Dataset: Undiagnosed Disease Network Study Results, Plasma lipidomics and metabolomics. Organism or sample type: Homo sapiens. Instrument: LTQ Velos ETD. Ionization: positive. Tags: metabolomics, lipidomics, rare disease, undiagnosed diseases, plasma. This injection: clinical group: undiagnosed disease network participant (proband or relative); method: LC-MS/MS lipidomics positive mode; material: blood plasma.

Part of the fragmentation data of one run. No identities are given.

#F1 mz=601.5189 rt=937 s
BIG PEAKS: 263.2195 / 265.2008 / 319.2201 / 601.5227 | MID-SIZE PEAKS: 321.2416 / 527.4805 | SMALL PEAKS: 133.0741 / 135.0993 / 137.1018 / 145.0189 / 147.1082 / 149.0628 / 161.0769 / 163.1303 / 165.1231 / 175.1102 / 177.0907 / 179.2137 / 189.0902 / 245.1694 / 247.2720 / 249.1658 / 301.2647 / 339.3331 / 509.5026 / 545.5193 / 583.2787 / 584.4165

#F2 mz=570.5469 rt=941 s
BIG PEAKS: 225.1194 / 272.2304 | MID-SIZE PEAKS: 254.2240 / 328.2378 / 496.4205 | SMALL PEAKS: 121.0149 / 123.1059 / 135.0201 / 137.0470 / 149.0448 / 151.1562 / 152.9863 / 207.1051 / 271.2635

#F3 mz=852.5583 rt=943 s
BIG PEAKS: 283.0056 / 570.5686 / 592.5637 | SMALL PEAKS: 610.5085

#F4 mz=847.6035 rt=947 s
BIG PEAKS: 762.3731 / 788.6392 / 789.5350 / 830.3276 | MID-SIZE PEAKS: 282.8641 / 567.3781 / 585.2103 / 660.3947 / 744.1740 / 745.3031 / 745.9957 / 751.3779 / 763.3925 / 765.1751 / 773.3104 / 784.4908 / 787.5522 / 791.4231 / 797.2964 / 801.4426 / 804.1672 / 830.9484 / 838.6481 | SMALL PEAKS: 553.4114 / 560.3544 / 641.5233 / 727.6872 / 755.6833

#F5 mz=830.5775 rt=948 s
BIG PEAKS: 184.0507 / 645.3591 / 685.5236 / 812.7636 | MID-SIZE PEAKS: 570.5417 / 674.4525 / 684.6689 / 686.5623 / 743.4113 / 745.7588 / 748.1646 / 748.9078 / 771.5331 / 813.6190 / 822.0997 | SMALL PEAKS: 313.1881 / 576.2961 / 625.2990 / 711.8789 / 730.4918 / 736.6329 / 744.7648 / 746.4449 / 756.6667 / 767.2757 / 784.6055 / 786.5638 / 815.0913

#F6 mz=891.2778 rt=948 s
BIG PEAKS: 283.0189 / 302.9629 | MID-SIZE PEAKS: 320.9659 / 527.1673 / 545.1785 / 609.5270 / 631.5020 / 816.4734 | SMALL PEAKS: 94.0124 / 107.0292 / 180.8023 / 240.1458 / 265.0076 / 303.9664 / 401.2432 / 471.1655 / 500.4941 / 528.1736 / 546.1843 / 574.2435 / 592.2570 / 593.2578 / 649.5178 / 658.6655 / 728.4516 / 729.4524

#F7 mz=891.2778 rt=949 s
BIG PEAKS: 283.0153 / 302.9244 / 545.1890 / 592.2899 / 609.6512 / 619.1950 / 631.5788 / 816.5122 / 817.4526 | MID-SIZE PEAKS: 546.2754 / 593.4167 / 649.6349 / 666.4044 / 806.6868 / 872.6974 / 873.7067 | SMALL PEAKS: 401.2578 / 571.5848 / 574.2027 / 591.5930 / 667.3602 / 728.5783 / 798.5239 / 809.7720 / 830.7391 / 831.6727 / 832.7061 / 834.6503

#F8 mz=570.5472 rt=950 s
BIG PEAKS: 225.1338 / 272.2185 | MID-SIZE PEAKS: 254.2229 / 328.3469 / 496.5666 / 514.2816 | SMALL PEAKS: 121.0340 / 135.0193 / 137.0571 / 149.0735 / 153.0396 / 158.1510 / 207.1297 / 271.3166 / 273.3318 / 513.3388 / 515.2936 / 552.4366 / 553.4028

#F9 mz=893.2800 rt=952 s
BIG PEAKS: 266.0938 / 607.5626 / 610.5737 / 627.5809 / 628.6578 / 632.6479 / 649.7025 / 650.6115 / 751.7555 / 773.5715 / 808.5770 / 833.7258 / 835.6967 | MID-SIZE PEAKS: 599.4760 / 633.5663 / 730.6899 / 750.5272 / 777.7948 / 794.9252 / 795.7618 / 810.9271 / 811.6458 / 816.7739 / 824.9954 / 832.6901 / 837.5941 / 874.6492 / 875.7618

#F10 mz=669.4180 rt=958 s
BIG PEAKS: 611.3743 / 651.5561 | MID-SIZE PEAKS: 652.6228 / 660.9882 | SMALL PEAKS: 155.1884 / 226.2711 / 283.2132 / 284.9497 / 308.1928 / 309.2977 / 369.2564 / 413.4190 / 452.3034 / 477.4653 / 481.4868 / 497.5275 / 506.9430 / 531.3856 / 544.4614 / 545.4571 / 563.5408 / 579.7357 / 587.5117 / 615.5697 / 632.5488 / 633.5876 / 635.3296 / 637.7338

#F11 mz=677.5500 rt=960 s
BIG PEAKS: 184.0733 | MID-SIZE PEAKS: 185.0770 / 186.0777 | SMALL PEAKS: 124.9998

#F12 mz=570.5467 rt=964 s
BIG PEAKS: 225.1971 / 272.2979 | MID-SIZE PEAKS: 254.2974 / 328.3459 / 496.5532 | SMALL PEAKS: 121.0592 / 123.0799 / 135.1096 / 137.1388 / 149.0809 / 151.1392 / 158.1769 / 163.2107 / 172.1967 / 207.2106 / 271.3245 / 514.4990

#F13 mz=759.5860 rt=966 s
BIG PEAKS: 184.0343 / 570.7023 / 700.6149 | MID-SIZE PEAKS: 185.1961 / 186.1423 / 574.7031 / 576.5503 / 608.3022 / 635.6071 / 638.1753 / 697.5991 / 698.5078 / 699.6241 / 701.5001 / 729.8223 / 742.6149 | SMALL PEAKS: 281.0584 / 282.2454 / 429.1808 / 502.5331 / 503.2856 / 504.1850 / 505.1777 / 573.9926 / 593.2598 / 594.3915 / 618.6581 / 741.7621

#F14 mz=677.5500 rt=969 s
BIG PEAKS: 184.0185 / 185.0240 | MID-SIZE PEAKS: 186.1076 / 659.6414

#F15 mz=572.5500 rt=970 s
BIG PEAKS: 225.1311 / 226.1577 / 272.2600 / 273.2448 | MID-SIZE PEAKS: 254.2403 / 255.2462 / 328.2728 / 329.2912 / 497.4901 | SMALL PEAKS: 121.1053 / 123.0792 / 135.0823 / 136.0706 / 137.1252 / 138.1527 / 149.0886 / 150.1608 / 151.1088 / 153.0714 / 158.1372 / 172.1633 / 173.1449 / 207.1601 / 208.1481 / 274.2437 / 330.2829 / 498.5466 / 515.4238

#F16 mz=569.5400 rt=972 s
BIG PEAKS: 225.2168 / 272.3282 | MID-SIZE PEAKS: 254.2989 / 328.3506 / 496.5681 | SMALL PEAKS: 121.0948 / 123.1054 / 135.0598 / 137.1264 / 149.1227 / 151.1627 / 153.1474 / 158.2010 / 207.2327

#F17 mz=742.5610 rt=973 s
BIG PEAKS: 184.0196 / 618.4216 / 619.4445 | MID-SIZE PEAKS: 570.5535 / 683.4132 / 697.5289 / 698.6223 | SMALL PEAKS: 597.6247 / 684.5623 / 686.7938 / 707.4509 / 724.7665 / 742.5706

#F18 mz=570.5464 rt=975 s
BIG PEAKS: 225.1451 / 272.2504 | MID-SIZE PEAKS: 254.2434 / 273.2339 / 328.2886 / 496.4627 | SMALL PEAKS: 121.0196 / 123.0603 / 135.0317 / 137.0685 / 149.1620 / 151.1040 / 163.1019 / 207.1609 / 226.1650 / 255.2842 / 271.2908 / 329.3595 / 497.5576 / 514.6151

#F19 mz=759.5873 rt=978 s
BIG PEAKS: 184.0527 / 635.5445 / 697.6302 / 700.6227 / 716.0541 | MID-SIZE PEAKS: 430.2247 / 461.8173 / 500.5919 / 502.3890 / 503.4253 / 504.2305 / 531.6948 / 572.6766 / 574.6854 / 597.6605 / 617.6953 / 618.5671 / 620.0146 / 621.0971 / 636.5438 / 661.6458 / 674.3611 / 677.3531 / 699.7037 / 701.5530 / 729.6907 / 730.6222 / 741.6755

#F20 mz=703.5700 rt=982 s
BIG PEAKS: 184.0823 | MID-SIZE PEAKS: 185.0475 / 685.6000 | SMALL PEAKS: 186.0579 / 684.5691

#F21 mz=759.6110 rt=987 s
BIG PEAKS: 184.1087 / 504.2208 / 576.5385 / 700.5496 / 701.6058 / 715.8799 | MID-SIZE PEAKS: 185.1127 / 281.1254 / 282.0883 / 355.0949 / 404.2059 / 429.1362 / 461.9129 / 487.2892 / 500.4929 / 502.4888 / 503.3202 / 577.4709 / 620.0253 / 621.0469 / 679.6729 / 684.7538 / 723.5954 / 724.8195 / 730.4404 | SMALL PEAKS: 472.3787 / 474.4245 / 626.0739

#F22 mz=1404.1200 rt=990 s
BIG PEAKS: 701.5811 / 702.5734 / 884.6464 / 885.6469 | MID-SIZE PEAKS: 703.5813 / 886.6367 | SMALL PEAKS: 716.5616

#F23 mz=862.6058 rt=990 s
BIG PEAKS: 804.5643 / 844.6229 | MID-SIZE PEAKS: 518.6273 / 519.5791 / 520.6293 / 723.6896 / 802.6468 | SMALL PEAKS: 536.5919 / 537.4708 / 538.4993 / 582.3915 / 677.6274 / 680.5196 / 724.5696 / 734.0027 / 777.7220 / 803.5632 / 845.7186

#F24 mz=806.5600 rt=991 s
BIG PEAKS: 183.9869 / 724.5253 | MID-SIZE PEAKS: 184.9783 | SMALL PEAKS: 185.9813 / 723.6164 / 746.4747 / 806.5599

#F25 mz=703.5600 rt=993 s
BIG PEAKS: 184.0387 / 185.0247 | MID-SIZE PEAKS: 185.9982 / 685.5670

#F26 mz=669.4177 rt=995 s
BIG PEAKS: 611.3807 | MID-SIZE PEAKS: 545.5674 / 610.3408 | SMALL PEAKS: 284.3521 / 367.4020 / 437.5085 / 544.5405 / 576.6320 / 582.6536 / 651.1248 / 652.0995 / 660.5546

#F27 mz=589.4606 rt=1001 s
BIG PEAKS: 531.5554 | MID-SIZE PEAKS: 571.4285 | SMALL PEAKS: 277.3271 / 319.3827 / 444.4130 / 477.3587 / 504.3033 / 529.4071 / 530.7618 / 533.4585 / 572.5200

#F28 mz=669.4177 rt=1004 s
BIG PEAKS: 611.4570 | MID-SIZE PEAKS: 311.2915 / 347.1798 / 511.4608 / 544.4681 / 575.2956 / 579.4676 / 584.5480 / 651.5527 | SMALL PEAKS: 267.2491 / 297.2965 / 340.2979 / 349.0726 / 351.2037 / 388.2093 / 396.3692 / 399.0240 / 437.4694 / 469.3892 / 479.2607 / 543.7010 / 545.6276 / 567.4570 / 577.6367 / 591.2219 / 609.4969 / 633.7235 / 650.5574

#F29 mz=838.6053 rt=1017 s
BIG PEAKS: 146.9818 / 548.4772 / 570.4575 / 694.4501 / 753.5239 | MID-SIZE PEAKS: 184.0729 / 569.4543 | SMALL PEAKS: 235.0913 / 245.7288 / 268.1649 / 313.2810 / 370.3124 / 423.0909 / 443.4710 / 447.3815 / 464.8448 / 547.4681 / 678.6093 / 765.0087

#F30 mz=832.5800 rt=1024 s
BIG PEAKS: 184.0654 | MID-SIZE PEAKS: 185.0344 / 750.6103 | SMALL PEAKS: 186.0738 / 773.5135
